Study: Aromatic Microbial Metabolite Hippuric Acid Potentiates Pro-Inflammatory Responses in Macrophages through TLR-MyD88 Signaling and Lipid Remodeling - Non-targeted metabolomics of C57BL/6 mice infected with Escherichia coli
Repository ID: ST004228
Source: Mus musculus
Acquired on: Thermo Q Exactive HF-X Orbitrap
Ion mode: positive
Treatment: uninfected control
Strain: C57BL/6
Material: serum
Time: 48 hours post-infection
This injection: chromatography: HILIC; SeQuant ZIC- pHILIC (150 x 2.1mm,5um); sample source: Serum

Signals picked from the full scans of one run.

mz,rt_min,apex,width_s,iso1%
410.851,11.25,2.6e5,12,-
346.922,11.25,2.5e5,6,-
177.975,11.27,1.1e6,70,-
113.160,11.27,7.0e5,15,-
309.003,11.27,4.5e5,13,-
133.028,11.27,3.1e5,6,-
60.081,11.29,1.7e6,6,-
550.870,11.29,7.9e5,145,-
332.011,11.29,2.7e5,12,-
714.426,11.31,7.4e5,4,-
714.377,11.31,7.4e5,7,-
113.173,11.31,6.0e5,3,-
113.171,11.31,4.5e5,11,-
528.900,11.33,3.5e6,141,-
104.116,11.33,1.7e6,10,-
104.098,11.33,1.1e6,9,-
704.865,11.33,1.0e6,78,-
104.102,11.33,9.2e5,11,-
176.976,11.33,8.3e5,15,-
374.905,11.33,7.0e5,147,-
714.283,11.33,5.3e5,10,-
113.155,11.33,3.5e5,6,-
176.991,11.33,3.4e5,29,-
104.116,11.35,1.2e6,12,-
714.474,11.35,6.9e5,12,-
59.073,11.35,4.8e5,13,-
194.003,11.35,4.0e5,36,-
95.086,11.35,3.8e5,22,-
104.417,11.35,3.5e5,12,-
205.155,11.35,3.5e5,7,-
114.161,11.36,9.8e5,12,-
681.952,11.36,8.9e5,10,-
239.968,11.36,7.9e5,56,-
251.128,11.36,2.7e5,35,-
60.081,11.38,2.1e6,6,-
58.066,11.38,2.0e6,16,-
112.158,11.38,1.5e6,12,-
69.138,11.38,9.6e5,13,-
652.390,11.38,4.7e5,21,-
66.116,11.38,3.6e5,12,-
